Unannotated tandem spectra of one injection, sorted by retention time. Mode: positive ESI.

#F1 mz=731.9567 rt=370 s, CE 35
668.5082:12 635.7914:12 581.9986:11 452.9019:10 265.7953:11 221.1385:20 177.1125:30 146.9359:11 133.0862:56 131.0704:10 121.9032:11 99.1165:10 89.0598:100 87.0442:31

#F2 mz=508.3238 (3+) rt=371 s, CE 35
1040.1575:8 491.4296:25 467.7987:8 340.4514:9 312.4286:8 249.3035:9 221.1373:19 199.1243:14 181.5986:7 177.1113:30 173.4614:100 168.3553:7 159.7465:7 133.0852:48

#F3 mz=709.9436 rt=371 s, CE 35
664.4580:10 552.3322:9 496.2695:11 440.2088:9 221.1380:8 177.1125:27 133.0862:50 117.1550:7 100.9463:7 90.0921:8 89.0598:100 87.0442:30

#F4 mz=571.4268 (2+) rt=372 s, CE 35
989.9493:16 949.7145:18 766.7635:15 681.9404:16 680.5732:15 524.5322:15 444.1721:15 428.7620:19 221.1381:19 217.9734:15 177.1111:44 173.4593:93 173.4453:15 133.0853:100

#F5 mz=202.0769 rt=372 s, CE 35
202.0767:100 199.9015:3 158.1386:3 112.0951:2

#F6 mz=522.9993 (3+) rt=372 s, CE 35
880.3453:19 592.1923:21 482.2909:20 410.1347:19 342.9156:19 307.0623:18 304.5433:16 275.6663:17 257.9302:16 243.1502:27 221.1375:62 177.1112:61 173.4630:98 133.0852:100

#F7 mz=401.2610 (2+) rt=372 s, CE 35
657.9792:16 542.3934:16 420.5147:18 324.1864:18 293.8914:20 236.0513:16 222.8921:15 184.4721:18 173.4632:100 157.1266:15 147.0940:14 133.0853:55 108.2383:13 89.0592:42

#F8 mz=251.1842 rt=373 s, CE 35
219.2267:21 193.9981:17 98.9836:77 86.0402:18 59.0488:100

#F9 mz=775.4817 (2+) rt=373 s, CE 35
631.9512:16 574.0979:17 341.6953:15 299.0619:15 232.3133:14 223.0625:14 199.1243:26 177.1111:34 173.4656:100 173.4557:98 153.5788:18 150.3626:15 140.3468:13 133.0851:81

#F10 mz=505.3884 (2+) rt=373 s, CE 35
962.7480:25 499.6462:19 397.2709:21 362.2202:36 252.7095:19 221.1367:42 190.1921:20 177.1110:68 173.4585:28 147.3683:24 147.3584:31 147.3493:28 147.3408:21 133.0852:100

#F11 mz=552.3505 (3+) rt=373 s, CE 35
1375.4047:15 711.5701:15 535.4543:55 513.3961:14 283.1736:18 243.1500:17 239.4396:13 237.6251:16 221.6385:14 221.1369:33 199.1242:15 177.1115:42 173.4638:100 173.4549:35

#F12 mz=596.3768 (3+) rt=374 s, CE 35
1585.4937:30 735.1905:28 579.4809:75 569.3919:26 411.2705:25 229.6510:34 221.1365:49 177.1113:100 173.4607:56 147.3787:28 147.3703:29 147.3610:43 147.3526:44 147.3432:33

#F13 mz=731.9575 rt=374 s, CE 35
421.9872:8 277.2924:8 271.2095:7 265.1665:7 247.8072:8 241.9365:7 221.7905:8 217.0362:9 197.9908:7 177.1124:25 133.0860:43 89.0598:100 87.0442:26

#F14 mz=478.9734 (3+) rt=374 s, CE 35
1361.2722:26 1292.1096:25 833.3524:27 810.1962:25 637.9990:25 276.6842:26 221.1370:39 177.1109:98 173.4603:44 147.3755:26 147.3653:39 147.3564:44 147.3293:27 133.0850:100

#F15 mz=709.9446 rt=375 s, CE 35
664.4575:13 608.3957:13 515.9330:8 496.2727:11 265.1664:10 221.1384:9 201.1898:8 199.1260:20 177.1127:34 166.1495:8 133.0862:59 102.0678:7 89.0598:100 87.0441:27

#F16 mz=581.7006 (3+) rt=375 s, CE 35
1697.0651:16 1108.7853:15 917.8602:13 906.9518:17 891.5885:14 681.4496:14 671.1903:18 537.5295:23 282.2768:19 245.5460:13 237.6782:14 221.1375:29 177.1110:37 173.4632:100

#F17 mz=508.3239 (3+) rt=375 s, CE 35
1047.9578:16 765.0221:13 625.3897:13 491.4294:66 239.1473:16 221.1372:44 177.1111:39 173.4597:29 147.3772:15 147.3674:18 147.3585:23 147.3499:20 147.3409:14 133.0852:100

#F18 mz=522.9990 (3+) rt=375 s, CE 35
1045.5070:11 995.0892:11 846.6984:13 752.8220:11 595.9636:10 444.2169:12 273.6763:11 265.1632:19 244.5269:11 221.1383:15 199.1241:17 177.1112:30 173.4592:100 133.0852:65

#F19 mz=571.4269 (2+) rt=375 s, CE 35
948.7261:18 905.6898:22 608.3793:17 563.4159:32 373.2305:18 260.1423:17 249.8513:17 242.8559:20 230.1517:21 221.1368:25 177.1115:39 173.4663:64 173.4564:100 133.0852:99

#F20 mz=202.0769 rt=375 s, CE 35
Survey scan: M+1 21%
202.0768:100 137.0854:3 104.9057:3 102.0037:3 53.0277:4

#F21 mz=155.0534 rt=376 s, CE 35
155.0533:100 109.9733:41 55.9249:43

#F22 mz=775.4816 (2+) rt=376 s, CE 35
1195.1863:10 984.3091:10 960.5781:10 858.8344:12 705.9241:10 557.4319:9 347.2035:9 312.5164:9 275.1635:10 221.1368:22 177.1115:23 173.4672:23 173.4578:100 133.0852:54

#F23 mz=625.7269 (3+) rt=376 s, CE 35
1754.9894:34 932.4406:31 878.7930:32 836.2016:31 432.0352:33 385.1973:29 221.1368:37 207.1222:24 203.6931:26 177.1107:59 173.4592:100 164.8314:21 155.4855:23

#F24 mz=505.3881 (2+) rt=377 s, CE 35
979.6949:18 947.8860:20 641.2206:18 592.3625:22 496.8753:24 370.7342:20 362.2209:65 265.1633:23 264.2884:18 221.1369:28 177.1112:61 173.4653:69 173.4560:72 133.0852:100

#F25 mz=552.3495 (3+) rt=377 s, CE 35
1648.6866:16 860.1437:16 793.6686:15 535.4556:43 421.2548:17 268.6682:13 243.1501:14 239.5423:12 221.6398:15 221.1375:63 205.5135:12 177.1113:65 173.4665:32 173.4572:100

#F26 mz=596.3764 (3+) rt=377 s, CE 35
1710.4723:33 1474.5062:36 849.0095:35 579.4803:80 472.4349:30 346.4109:31 221.1376:100 177.1112:69 173.4628:65 147.3777:32 147.3680:39 147.3597:48 147.3502:38 147.3420:46

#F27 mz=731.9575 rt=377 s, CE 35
473.8861:7 221.1385:12 179.0719:7 177.1126:27 133.0862:49 131.8365:7 110.0218:7 89.0598:100 87.0441:29 84.9370:6

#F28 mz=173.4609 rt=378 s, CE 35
162.9503:89 146.8712:92 142.1561:81 128.8692:100 110.9664:86

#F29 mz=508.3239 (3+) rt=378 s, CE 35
511.2574:11 491.4287:42 326.0826:12 297.2652:11 265.1629:14 249.1985:12 243.1501:15 238.3588:10 221.1373:22 199.1240:12 177.1111:46 173.4606:100 155.0983:14 133.0851:81

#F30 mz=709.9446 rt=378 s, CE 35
664.4588:20 629.5771:10 496.2728:12 429.1121:8 416.9066:9 376.2434:8 346.7336:9 201.9540:9 177.1124:27 133.0862:61 90.0630:10 89.0598:100 87.0441:14 85.8674:8

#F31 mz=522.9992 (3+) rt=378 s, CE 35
1518.0319:14 925.6578:14 696.0688:13 595.9749:14 579.9855:13 479.0226:12 437.4145:12 221.1375:48 199.1243:24 177.1113:42 173.4665:32 173.4573:96 155.0973:12 133.0852:100

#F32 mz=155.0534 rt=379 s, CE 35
155.0535:100 72.0065:41 71.0749:39

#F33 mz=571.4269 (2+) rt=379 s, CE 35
785.4952:17 746.7574:16 636.3777:15 591.8066:14 563.4157:23 481.7756:15 428.7611:17 313.4120:13 243.1501:17 221.1375:20 177.1113:55 173.4640:34 133.0851:100 117.0903:17

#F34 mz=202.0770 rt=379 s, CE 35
202.0768:100 149.1455:3 109.0826:3 102.0910:3 58.0636:3

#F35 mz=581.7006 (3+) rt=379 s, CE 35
1322.1511:27 894.5239:31 877.4625:29 794.6592:28 675.8982:30 537.5325:77 343.7799:27 221.1372:69 199.1244:30 177.1111:100 173.4575:35 147.3615:39 147.3526:42 147.3439:27

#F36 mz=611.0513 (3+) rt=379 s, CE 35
1394.3796:19 1360.0493:16 909.0437:16 759.0823:16 601.9525:16 575.8922:16 388.9458:15 243.1508:17 221.1372:28 214.8396:14 199.1243:21 177.1111:55 173.4666:23 173.4572:100

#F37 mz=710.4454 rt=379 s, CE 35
603.2333:10 553.3523:9 375.8021:9 296.7917:9 284.2127:9 221.1384:15 202.0739:10 177.1125:32 133.0862:71 103.0390:12 90.0632:9 89.0598:100 87.0441:36

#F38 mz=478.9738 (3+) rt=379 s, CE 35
1431.1564:18 650.6119:17 456.2103:19 406.3367:18 221.1374:45 199.1241:19 177.1114:48 173.4650:22 173.4577:29 147.3730:18 147.3624:27 147.3526:29 147.3429:21 133.0852:100

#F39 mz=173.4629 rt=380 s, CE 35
173.4614:100 129.1015:24 123.3854:26 121.8624:28 114.3723:23 108.3637:25 103.6446:22 102.6432:24 99.4930:25 50.6501:27

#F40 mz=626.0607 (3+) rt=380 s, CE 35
1746.1348:44 1565.1449:44 1018.5842:51 748.2437:43 728.3051:40 640.2624:37 608.7004:45 569.3665:38 561.8121:37 383.2899:48 365.0334:42 316.6991:37 177.1113:100 173.4628:66

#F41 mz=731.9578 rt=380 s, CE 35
616.2114:6 222.9248:5 221.1389:17 199.1266:5 177.1123:19 158.0661:5 133.0863:54 124.0810:6 117.0908:9 105.0518:6 104.0541:6 99.0017:6 89.0598:100 87.0442:28

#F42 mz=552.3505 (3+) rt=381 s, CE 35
1107.7344:14 704.9656:16 535.4543:34 496.3397:14 404.9858:12 353.2172:13 344.1307:12 293.3061:12 221.1375:48 205.0757:13 199.1245:17 177.1113:42 173.4646:100 173.4552:57

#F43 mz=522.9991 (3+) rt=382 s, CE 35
1491.4589:12 1268.8468:13 882.0275:11 864.8356:11 661.2354:12 643.7877:12 417.9347:11 414.1287:11 233.7445:11 221.1377:35 199.1239:19 177.1114:55 173.4620:100 133.0852:99

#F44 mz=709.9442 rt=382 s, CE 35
664.4576:14 552.3354:11 521.0283:8 496.2725:24 495.2693:12 432.4360:11 365.1903:9 353.2171:8 342.8312:7 177.1127:31 133.0863:65 89.0598:100 87.0441:26

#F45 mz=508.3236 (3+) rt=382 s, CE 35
768.8535:13 617.8297:13 500.4249:14 493.0098:15 491.4294:53 340.4484:13 265.1638:20 226.3461:15 221.1373:49 199.1242:18 177.1113:74 173.4664:41 173.4570:95 133.0852:100

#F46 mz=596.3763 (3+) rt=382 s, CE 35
1549.1599:39 1268.3127:35 1259.5360:32 1104.4778:32 1021.5900:32 579.4800:100 532.7501:33 424.0349:35 409.6024:39 221.1371:98 177.1113:88 173.4617:66 147.3613:50 147.3539:52

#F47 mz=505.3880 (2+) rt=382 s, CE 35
638.2576:12 385.9064:14 362.2218:38 308.7377:11 221.1374:13 206.3912:12 202.8837:11 184.5805:12 177.1110:28 173.4668:25 173.4576:100 166.7150:10 146.1255:13 133.0852:68

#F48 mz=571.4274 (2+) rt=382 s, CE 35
956.7799:12 883.1185:13 877.9221:12 428.7612:17 411.8022:12 265.1626:12 221.1374:19 177.1113:52 173.4586:100 155.0980:10 134.0885:12 133.0852:93 126.6971:8 117.0905:9

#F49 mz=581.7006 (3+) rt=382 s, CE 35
1479.8535:12 1272.6217:13 1029.2463:14 1018.4539:13 537.5343:18 281.2941:15 267.7261:11 265.1636:14 261.8866:12 221.1373:34 199.1246:11 177.1113:55 173.4642:100 173.4545:47

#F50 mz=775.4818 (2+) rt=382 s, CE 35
1230.7878:13 892.6188:13 766.9663:17 420.4747:14 221.1373:44 199.1244:12 177.1115:56 175.0957:11 173.4623:14 147.3755:12 147.3669:20 147.3575:23 147.3481:16 133.0852:100

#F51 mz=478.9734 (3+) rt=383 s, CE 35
957.0430:20 573.4754:16 376.1479:15 245.9501:14 182.6670:12 180.2826:12 179.5845:13 177.1116:31 173.4634:100 173.4546:23 142.1953:11 134.0889:13 133.0855:64 131.0699:18

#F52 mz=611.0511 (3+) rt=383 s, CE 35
1690.3684:37 1616.8909:38 1574.9678:37 1400.1343:39 591.7530:37 418.0215:41 265.1643:43 221.1374:73 177.1117:100 173.4599:83 147.3757:55 147.3669:54 147.3589:64 147.3490:39

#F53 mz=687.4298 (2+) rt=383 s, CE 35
1321.5852:7 1132.2363:7 1029.6425:7 966.6137:7 687.4301:9 683.2120:8 679.4153:9 251.6639:9 221.1374:19 199.1243:14 177.1112:34 173.4608:100 169.6065:7 133.0852:93

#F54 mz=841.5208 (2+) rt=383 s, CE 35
991.9230:8 911.3460:8 882.4025:10 843.8027:9 609.5718:8 281.5204:8 256.5109:6 233.3215:7 229.4650:7 208.3076:7 193.7533:7 185.3923:7 173.4621:100 173.4521:13

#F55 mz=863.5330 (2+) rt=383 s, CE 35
1027.0818:7 597.1296:7 574.4371:7 556.9971:7 490.9645:7 483.5503:7 474.9682:6 363.2204:7 254.0851:7 237.0358:7 221.1385:7 183.2789:6 177.1109:6 173.4605:100

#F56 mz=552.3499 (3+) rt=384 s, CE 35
929.3794:10 870.4624:11 655.3481:11 606.6232:11 535.4542:22 502.0767:9 329.5800:10 243.1502:14 221.1372:26 220.3615:9 199.1241:19 177.1112:56 173.4632:100 173.4538:19

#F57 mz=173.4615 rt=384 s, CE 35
163.0105:94 112.0110:80 81.9768:100 56.9160:96 50.0032:100

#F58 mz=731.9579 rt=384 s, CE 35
704.6788:10 514.7322:11 404.3126:9 360.1624:10 355.0555:9 283.0674:9 221.1383:16 177.1126:31 133.0862:83 91.0578:8 89.0598:100 87.0441:32

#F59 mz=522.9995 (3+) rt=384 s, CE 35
927.1281:12 658.1436:11 409.2394:11 353.2145:12 283.1736:13 265.1640:15 243.1503:17 239.1474:12 221.1374:30 199.1243:15 177.1111:68 173.4575:11 155.0974:11 133.0852:100

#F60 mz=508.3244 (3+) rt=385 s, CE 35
1249.4792:12 1074.9258:12 849.9698:10 491.4279:36 412.4754:10 283.1742:10 243.1503:13 239.1479:10 221.1372:22 199.1243:23 177.1112:51 175.0959:10 173.4607:86 133.0852:100

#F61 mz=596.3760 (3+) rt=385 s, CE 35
1419.6188:15 1366.7679:11 1213.8768:12 973.0779:11 691.3501:11 603.4592:11 579.4797:27 486.9743:12 394.5895:11 265.1641:12 221.1372:29 199.1239:13 177.1113:46 173.4632:100

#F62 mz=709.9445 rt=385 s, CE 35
664.4576:11 608.3943:9 496.2685:7 482.9574:6 440.2078:9 334.2711:6 221.1388:19 177.1127:31 133.0861:72 131.0702:8 117.0912:8 89.0598:100 87.0441:20

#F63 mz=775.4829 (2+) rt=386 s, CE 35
1356.6222:12 767.4677:14 582.8195:11 556.6008:11 432.3813:10 392.8772:11 355.0694:11 296.1212:11 283.6069:11 221.1369:33 177.1111:38 173.4642:100 173.4546:39 133.0851:72

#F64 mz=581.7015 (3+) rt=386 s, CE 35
1557.6868:13 1138.3220:11 1133.7965:12 766.6522:11 753.9698:12 537.5350:14 440.7612:11 282.2783:23 265.1632:15 221.1373:30 199.1243:16 177.1113:36 173.4617:100 155.0983:13

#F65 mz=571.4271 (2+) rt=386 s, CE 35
944.5281:20 926.9278:16 784.9385:17 563.4175:19 508.5591:16 265.1629:18 199.1243:17 177.1112:36 173.4582:21 147.3730:20 147.3652:29 147.3553:31 147.3456:21 133.0851:100

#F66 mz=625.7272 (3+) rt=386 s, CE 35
1474.5457:16 663.4783:14 660.1890:14 447.1298:15 419.4211:13 364.9631:15 325.9089:19 314.7730:16 221.1368:23 178.1150:16 178.0229:15 177.1112:52 173.4582:100 155.0986:15

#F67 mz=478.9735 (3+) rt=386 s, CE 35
1405.8286:11 1353.3549:11 795.6616:11 535.9115:13 403.2505:10 344.6893:9 277.4402:9 243.1504:16 221.1372:17 201.3131:10 177.1116:26 173.4609:100 155.0979:9 133.0852:63

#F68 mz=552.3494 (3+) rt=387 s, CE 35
1240.3939:10 894.2080:11 535.4545:31 312.1998:10 261.7708:9 225.8884:12 221.1371:24 214.3019:11 199.1244:21 196.4836:9 177.1113:42 173.4615:100

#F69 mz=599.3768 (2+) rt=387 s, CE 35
685.3716:16 658.0179:17 652.6853:18 639.9899:16 547.8534:17 484.1970:17 453.7876:17 265.1638:16 221.1380:35 204.3742:17 177.1111:32 173.4653:90 173.4551:74 133.0851:100

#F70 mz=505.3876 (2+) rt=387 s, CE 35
963.5845:10 882.6339:11 580.8464:10 503.3051:11 432.1747:10 406.7321:10 394.3569:11 362.2204:12 221.1372:17 199.1244:14 177.1112:19 173.4620:100 139.8312:9 133.0852:43

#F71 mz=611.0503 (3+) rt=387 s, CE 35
820.2276:19 734.3997:20 621.3470:17 601.5540:17 570.7104:21 463.4268:18 327.1995:22 296.5938:17 221.1374:55 199.1244:29 177.1113:56 173.4644:100 173.4550:49 155.0984:17

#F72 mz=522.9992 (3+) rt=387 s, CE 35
1560.4133:14 1135.7944:15 1003.7389:14 615.4529:12 546.3356:14 353.2170:14 243.1502:28 221.6383:14 221.1372:33 199.1245:15 177.1113:69 173.4649:56 173.4558:52 133.0851:100

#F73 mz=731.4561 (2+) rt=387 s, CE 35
1136.6887:11 987.6019:13 969.2682:12 769.7263:13 744.8367:12 731.4545:15 723.4460:14 265.1630:12 243.6516:12 243.1507:21 221.1368:21 177.1111:37 173.4614:26 133.0852:100

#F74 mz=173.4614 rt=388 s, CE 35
141.8557:100 137.1749:86 131.9660:89 100.9680:76 87.0330:86 59.0174:76

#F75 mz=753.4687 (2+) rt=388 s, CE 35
1411.7225:15 1391.6433:12 1205.4097:13 804.4933:13 753.4722:14 494.0807:10 318.6136:13 275.5151:10 194.0491:10 177.1111:25 173.4667:39 173.4571:100 168.6007:10 133.0852:59

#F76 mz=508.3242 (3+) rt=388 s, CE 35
517.2889:11 491.4293:15 491.2970:13 353.2167:13 229.6507:12 221.6385:12 221.1375:31 219.9810:11 199.1243:22 177.1113:56 173.4657:34 173.4565:48 170.0820:11 133.0852:100

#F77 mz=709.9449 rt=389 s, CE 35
552.3348:8 496.2689:9 460.5402:6 440.2102:6 367.0536:6 221.1383:11 177.1125:26 177.1046:6 133.0861:50 131.0704:7 121.1433:6 117.0911:6 89.0598:100 87.0441:27

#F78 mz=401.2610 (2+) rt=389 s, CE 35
457.6531:10 415.6380:8 385.4649:8 325.2194:10 275.8748:8 183.5793:8 177.1114:10 173.4598:100 155.2321:7 133.0851:13 127.6901:6 110.3299:6 109.6036:6 89.0592:15

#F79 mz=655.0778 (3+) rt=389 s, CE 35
1186.6685:44 817.5651:49 768.4016:42 670.4604:37 506.9363:41 470.9913:44 395.0463:45 349.5830:42 221.1379:46 197.2955:38 192.3037:38 177.1115:100 173.4652:48 173.4578:69

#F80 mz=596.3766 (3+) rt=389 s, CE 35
1558.9038:12 1035.0105:10 873.6265:10 767.9791:12 579.4805:28 446.1372:10 397.2422:11 392.8824:10 293.1026:11 221.1375:24 199.1243:19 177.1113:46 173.4620:100 173.4534:19

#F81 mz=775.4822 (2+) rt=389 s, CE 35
1180.7037:13 767.4694:12 738.8102:11 559.8259:11 512.3434:11 505.9466:10 437.2512:11 388.2039:10 300.6687:10 221.1373:17 177.1110:41 175.0958:15 173.4619:100 133.0852:64

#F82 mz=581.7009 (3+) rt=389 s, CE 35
1636.5012:10 1507.4930:10 769.5327:9 583.3810:9 537.5335:19 390.6692:9 320.3171:9 282.2781:12 229.6507:9 221.1373:23 199.1247:17 177.1113:38 173.4633:100 173.4539:23

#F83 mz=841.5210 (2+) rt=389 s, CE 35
944.2312:50 800.8782:48 642.4377:61 638.8045:48 427.7730:49 319.0761:45 242.7985:48 228.0742:52 177.1112:100 173.4629:88 147.3773:50 147.3681:63 147.3609:84 147.3503:64

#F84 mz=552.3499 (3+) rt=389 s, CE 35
1591.6532:13 1040.5735:12 535.4561:44 506.0215:12 475.7753:11 343.3192:10 283.1750:17 280.3811:11 265.1625:13 243.1498:11 221.1376:33 199.1243:23 177.1111:62 173.4606:100

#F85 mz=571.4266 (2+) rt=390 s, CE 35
760.3152:15 563.9160:19 563.4124:14 410.6573:12 408.5219:13 349.3401:13 309.1905:14 293.3045:12 275.6667:13 221.1371:19 177.1112:31 173.4584:100 149.1366:14 133.0852:87

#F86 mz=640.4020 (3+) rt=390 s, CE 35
1531.8781:15 1196.0046:14 1023.6308:14 938.7577:13 651.3991:14 623.5060:52 502.4825:13 475.3466:13 357.7985:14 260.6542:12 221.1380:18 199.1244:16 177.1109:25 173.4610:100

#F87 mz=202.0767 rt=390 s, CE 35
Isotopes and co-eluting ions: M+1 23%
202.0768:100 194.0779:3 158.1871:4 133.9889:3 55.9407:3

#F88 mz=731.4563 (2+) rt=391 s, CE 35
1116.6165:14 731.4563:12 722.9460:12 717.6615:11 394.4786:11 309.2280:11 221.1370:14 220.0977:11 199.1243:14 177.1112:28 175.0956:13 173.4637:100 173.4539:28 133.0852:88

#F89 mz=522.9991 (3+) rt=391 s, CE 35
1300.6033:11 826.7557:13 795.9053:10 599.4949:10 563.5446:11 275.2298:11 265.1638:17 251.6643:10 221.1375:26 199.1242:25 177.1113:60 173.4663:30 173.4568:70 133.0852:100

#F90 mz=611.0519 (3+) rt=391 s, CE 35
570.7087:15 551.7952:11 376.8041:12 325.1608:8 291.7462:9 243.6514:10 225.7362:10 221.1367:29 199.1249:20 177.1112:36 173.4595:100 153.4420:9 150.5152:8

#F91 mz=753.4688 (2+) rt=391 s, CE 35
836.9672:10 753.4760:10 424.9395:8 353.2169:8 254.7672:7 249.9510:7 221.1373:13 218.8450:7 210.8873:8 184.1662:8 177.1112:34 173.4589:100 133.0851:65 131.0701:7

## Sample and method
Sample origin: Homo sapiens
Instrument: Obitrap ID-X Tribrid
Run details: decomposition stage: Skeletonised; method: HILIC, positive ESI, metabolomics; time: 219 days post-mortem; clinical group: deceased body donor; material: tibial bone
Study: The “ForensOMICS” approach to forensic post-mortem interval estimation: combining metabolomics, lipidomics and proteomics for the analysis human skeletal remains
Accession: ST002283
